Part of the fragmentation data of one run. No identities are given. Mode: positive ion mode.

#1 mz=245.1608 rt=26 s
++ 5–30 %: 72.0811, 86.0600, 101.0599, 112.0870, 114.0913, 115.0867, 118.0860, 128.0709, 128.1070, 130.0864, 146.0928, 175.1190, 185.1286, 200.1281, 228.1342
+++ > 30 %: 70.0654, 84.0809, 100.0757, 116.0706, 158.0927, 186.1125, 245.1635

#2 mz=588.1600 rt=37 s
++ 5–30 %: 63.9708, 78.1110, 131.8568, 172.0431, 201.0899, 221.9071, 262.8243, 473.2914
+++ > 30 %: 200.0374, 246.0431

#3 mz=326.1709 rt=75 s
+ ≤ 5 %: 72.0810, 84.0811, 99.0804, 101.0594, 152.0945, 213.1240, 213.9441, 223.1206, 280.2006, 281.1485, 282.1792
++ 5–30 %: 70.0654, 71.0858, 95.0603, 110.0713, 112.0870, 156.0770, 309.1451
+++ > 30 %: 326.1663

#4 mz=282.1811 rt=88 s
++ 5–30 %: 70.0654, 72.0448, 72.0810, 112.0755, 147.0919, 181.1314, 205.1339, 264.0198
+++ > 30 %: 82.0652, 84.0808, 114.0913, 238.1914

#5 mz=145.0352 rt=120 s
+ ≤ 5 %: 78.9972, 102.9703, 104.0084, 117.0700, 121.9660
++ 5–30 %: 84.9598, 97.0076, 118.0651
+++ > 30 %: 122.0192

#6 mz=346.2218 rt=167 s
++ 5–30 %: 56.0501, 70.0655, 74.0604, 100.0758, 118.0864, 146.0601, 160.0981, 174.1127, 187.1437, 206.0820, 215.1394, 248.1641, 284.1875, 328.2490
+++ > 30 %: 84.0808, 86.0967, 101.0598, 112.0759, 302.1954, 310.2371, 328.2120, 346.2185

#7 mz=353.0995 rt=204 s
+ ≤ 5 %: 55.0547, 69.0702, 81.0700, 83.0493, 84.0808, 95.0854, 110.0711, 133.1011, 156.0766, 290.2120, 308.2200, 334.2013, 335.1507
+++ > 30 %: 353.0996

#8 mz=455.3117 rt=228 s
++ 5–30 %: 81.0699, 86.0966, 93.0702, 95.0854, 109.1012, 110.0600, 110.0713, 119.0853, 121.1012, 125.0962, 128.0706, 130.0861, 133.1011, 159.1164, 173.1323, 308.2218, 392.2808, 419.2935, 438.3050
+++ > 30 %: 84.0808, 437.3014, 455.3179

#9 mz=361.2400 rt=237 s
++ 5–30 %: 55.0547, 67.0546, 69.0704, 81.0700, 83.0857, 84.0809, 86.0966, 93.0701, 95.0856, 97.1012, 105.0699, 107.0859, 109.1010, 119.0856, 121.1011, 131.0885, 145.0653, 159.1167, 171.1173, 343.1911, 344.2229
+++ > 30 %: 361.2421

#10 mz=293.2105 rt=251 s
++ 5–30 %: 55.0547, 69.0702, 79.0544, 83.0856, 93.0699, 95.0492, 105.0699, 107.0854, 109.1011, 119.0855, 133.1011, 145.1010, 149.0961, 163.1116, 192.1744
+++ > 30 %: 67.0545, 81.0700, 95.0855, 121.1011, 151.1117, 275.2001, 293.2087

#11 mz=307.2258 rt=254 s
++ 5–30 %: 131.0854, 163.1119, 193.1226
+++ > 30 %: 67.0545, 69.0701, 71.0494, 81.0700, 93.0697, 95.0855, 105.0700, 107.0856, 109.0648, 109.1011, 119.0855, 121.1011, 123.0804, 133.1012, 147.1162, 159.1169, 275.2000, 289.1801, 307.2293

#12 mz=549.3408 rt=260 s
+ ≤ 5 %: 227.1543
++ 5–30 %: 301.1852, 406.3077, 424.2587, 425.2683
+++ > 30 %: 299.1750, 300.1826

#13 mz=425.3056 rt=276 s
+++ > 30 %: 81.0700, 93.0699, 95.0856, 105.0700, 107.0855, 109.1010, 111.0806, 119.0855, 121.1011, 133.1011, 145.1011, 147.1167, 149.1326, 159.1165, 161.1328, 171.1163, 173.1323, 175.1482, 185.1318, 187.1479, 191.1433, 407.2911

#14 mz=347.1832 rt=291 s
++ 5–30 %: 67.0545, 81.0700, 84.0808, 93.0699, 95.0855, 105.0700, 107.0856, 109.1011, 119.0857, 121.1014, 131.0860, 135.0800, 135.1166, 136.0617, 137.9944, 170.1673, 171.1167, 180.1018, 189.1628, 329.2098, 329.2466
+++ > 30 %: 347.1841

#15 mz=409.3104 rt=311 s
++ 5–30 %: 105.0698, 135.0803, 145.1010, 149.0963, 161.1330, 163.1479, 185.1320, 253.1944
+++ > 30 %: 81.0699, 95.0854, 107.0854, 109.1010, 119.0855, 121.1011, 133.1010, 135.1169, 147.1171, 159.1167, 173.1321, 187.1484, 391.2982, 409.3067

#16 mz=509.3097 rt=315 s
+++ > 30 %: 67.0545, 69.0702, 71.0858, 81.0701, 83.0858, 87.0439, 95.0855, 99.0805, 107.0855, 121.1014, 135.1172, 253.1408, 297.1685, 491.2977

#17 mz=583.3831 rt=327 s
+ ≤ 5 %: 71.0148, 81.0700, 95.0856, 107.0854, 147.0633, 175.0582, 193.0694, 251.1254, 424.9038
++ 5–30 %: 146.0600, 174.0550, 192.0652
+++ > 30 %: 583.3817

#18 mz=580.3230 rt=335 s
+ ≤ 5 %: 68.9885, 69.0700, 77.9879, 86.9441, 107.0855, 145.0993, 199.1470, 287.2285
++ 5–30 %: 161.9479
+++ > 30 %: 162.0549, 190.0496, 208.0603, 355.2623

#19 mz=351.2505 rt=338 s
+ ≤ 5 %: 54.0804, 55.0549, 56.9200, 67.0546, 71.0861, 81.0703, 99.0808, 105.0702, 109.1018, 157.1006, 161.1334, 175.1493, 217.8588, 308.2565, 333.2069
++ 5–30 %: 95.0858
+++ > 30 %: 351.2523

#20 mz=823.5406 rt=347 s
+ ≤ 5 %: 75.9460, 319.7635, 445.8794
++ 5–30 %: 429.2260, 430.2388, 432.2520, 447.2409, 467.2670
+++ > 30 %: 413.2375, 431.2479, 448.2444, 449.2559

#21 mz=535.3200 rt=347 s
+ ≤ 5 %: 67.0544, 67.8819, 71.0858, 81.0703, 93.0701, 119.0855, 121.1013, 125.0959, 225.0861, 341.1945, 517.3141
++ 5–30 %: 261.1462, 279.1533, 297.1666, 495.3753
+++ > 30 %: 495.3078, 535.3221

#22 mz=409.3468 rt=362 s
+++ > 30 %: 81.0701, 93.0699, 95.0856, 105.0699, 107.0854, 109.1014, 119.0855, 121.1011, 133.1013, 135.1165, 145.1015, 147.1169, 149.1323, 159.1168, 161.1329, 163.1487, 173.1323, 175.1480, 187.1480, 189.1639, 201.1638, 203.1796

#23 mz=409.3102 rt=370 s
++ 5–30 %: 135.1167, 145.1012, 159.1170, 203.1792
+++ > 30 %: 81.0701, 95.0855, 107.0854, 109.1013, 111.0803, 119.0857, 121.1011, 133.1012, 147.1168, 149.1325, 161.1324, 173.1325, 175.1479, 177.1639, 187.1484, 189.1637, 391.2982, 409.3055

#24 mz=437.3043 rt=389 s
++ 5–30 %: 81.0701, 105.0700, 109.1014, 133.1013, 147.1171, 157.1013, 175.1486, 391.3001
+++ > 30 %: 95.0855, 107.0856, 119.0854, 121.1010, 145.1012, 159.1167, 161.1324, 173.1327, 185.1323, 187.1480, 199.1481, 231.1379, 233.1540, 437.3003

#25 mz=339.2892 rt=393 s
++ 5–30 %: 57.0340, 57.0703, 71.0859, 79.0542, 93.0699, 107.0848, 111.0802, 111.1168, 121.1010, 123.1169, 135.1171, 149.1328, 265.2524
+++ > 30 %: 55.0547, 67.0546, 69.0702, 81.0701, 83.0856, 95.0856, 97.1012, 109.1010, 339.2922

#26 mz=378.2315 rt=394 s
+ ≤ 5 %: 81.0702, 95.0852, 123.0439, 319.2306, 320.1984, 378.2282
++ 5–30 %: 243.0899, 261.0999, 338.2077
+++ > 30 %: 319.1942, 337.2047, 355.2155

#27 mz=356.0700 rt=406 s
+ ≤ 5 %: 92.0569, 114.0735, 269.9795
++ 5–30 %: 268.9779, 286.0099, 287.0081, 303.0198, 356.0703
+++ > 30 %: 73.0471, 91.0574, 285.0092

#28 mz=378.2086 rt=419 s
+ ≤ 5 %: 72.9373, 335.2036, 353.1777
++ 5–30 %: 333.1507, 338.1865, 356.1970, 378.2078
+++ > 30 %: 335.1663, 337.1819, 355.1927

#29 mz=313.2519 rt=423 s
+ ≤ 5 %: 111.0803, 139.1107, 265.0768, 272.8391
++ 5–30 %: 81.0699, 93.0697, 95.0854, 107.0854, 109.1013, 119.0853, 121.1010, 133.1012, 145.1011, 147.1165, 149.1322, 161.1325, 171.1158, 175.1481, 199.1483, 201.1640, 295.2422
+++ > 30 %: 313.2504

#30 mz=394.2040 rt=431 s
+ ≤ 5 %: 57.0702, 69.0702, 93.0703, 95.0856, 124.0478, 354.1794, 369.1710, 370.1890, 376.2923, 394.2047
++ 5–30 %: 123.0441, 351.1635, 372.1913, 375.2892
+++ > 30 %: 353.1769, 371.1882

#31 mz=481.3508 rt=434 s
+ ≤ 5 %: 63.4235, 65.6906, 72.1702, 77.6202, 78.1862, 121.1018, 160.5526, 272.5262
+++ > 30 %: 115.0366, 481.3510

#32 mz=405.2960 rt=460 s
+ ≤ 5 %: 52.9670, 82.0737
++ 5–30 %: 81.0700, 109.1011, 145.0624, 225.1612, 242.0226, 258.2582
+++ > 30 %: 405.2984

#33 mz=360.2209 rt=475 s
+ ≤ 5 %: 129.0406, 329.3967, 355.2140, 360.2221
++ 5–30 %: 320.1992, 338.2095
+++ > 30 %: 319.1940, 337.2048

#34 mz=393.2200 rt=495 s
+ ≤ 5 %: 352.1933
++ 5–30 %: 307.1348, 309.1510, 311.1659, 327.1600, 330.1805
+++ > 30 %: 329.1772, 347.1876

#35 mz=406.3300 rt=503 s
+ ≤ 5 %: 81.0701, 95.0855, 109.1013, 135.1169, 159.1161, 187.1478, 199.1474, 215.1792
++ 5–30 %: 201.1631, 361.3276
+++ > 30 %: 360.3235, 406.3288

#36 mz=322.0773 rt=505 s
+ ≤ 5 %: 216.2671, 266.9987, 299.0272
++ 5–30 %: 281.0502, 283.0302, 300.0621
+++ > 30 %: 299.0611

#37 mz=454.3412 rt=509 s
+ ≤ 5 %: 54.0759
++ 5–30 %: 172.0494, 305.2808, 359.6626
+++ > 30 %: 454.3412

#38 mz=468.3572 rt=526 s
+ ≤ 5 %: 418.8042
++ 5–30 %: 186.0652, 305.2812
+++ > 30 %: 468.3571

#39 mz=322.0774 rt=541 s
+ ≤ 5 %: 266.9981
++ 5–30 %: 281.0492, 283.0306, 300.0623
+++ > 30 %: 299.0612

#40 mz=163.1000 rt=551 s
+ ≤ 5 %: 55.9348, 71.9296, 89.9397, 99.9478, 108.9582, 122.0712, 133.9532, 154.9899
++ 5–30 %: 90.9477
+++ > 30 %: 72.9374, 113.9637, 131.9742, 163.0977

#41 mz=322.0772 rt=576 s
+ ≤ 5 %: 266.9991
++ 5–30 %: 281.0511, 283.0292, 300.0612
+++ > 30 %: 299.0612

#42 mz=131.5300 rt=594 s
+ ≤ 5 %: 77.9990
++ 5–30 %: 87.0042, 89.0020, 98.0073, 115.9641, 116.9723
+++ > 30 %: 88.0043, 97.0096

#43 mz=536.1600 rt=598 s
+ ≤ 5 %: 221.0842, 503.1057
++ 5–30 %: 73.0471, 91.0574, 149.0449, 223.0643, 225.0435, 239.0950, 281.0509, 283.0291, 300.0625, 344.9763, 359.0296, 415.0364
+++ > 30 %: 167.0555, 299.0612

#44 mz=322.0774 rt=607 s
+ ≤ 5 %: 134.8229, 304.8026
++ 5–30 %: 281.0516, 283.0301, 300.0622
+++ > 30 %: 299.0612

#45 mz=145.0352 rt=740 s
+ ≤ 5 %: 102.9702, 104.0085
++ 5–30 %: 62.9294, 84.9598, 97.0075
+++ > 30 %: 121.9661, 122.0192

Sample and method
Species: Mus musculus
Mass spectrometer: Q Exactive
Study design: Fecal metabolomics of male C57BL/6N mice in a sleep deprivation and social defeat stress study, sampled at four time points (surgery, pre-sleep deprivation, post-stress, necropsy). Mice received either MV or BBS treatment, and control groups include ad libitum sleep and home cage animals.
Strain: C57BL/6N
Method: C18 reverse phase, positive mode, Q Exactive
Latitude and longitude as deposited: 42.06 N, 87.67 W
Time: pre sleep deprivation
Treatment: MV
Extract: methanol-water (1:1)
Sleep: sleep deprivation
Material: stool
Data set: ONR Primary - Stool
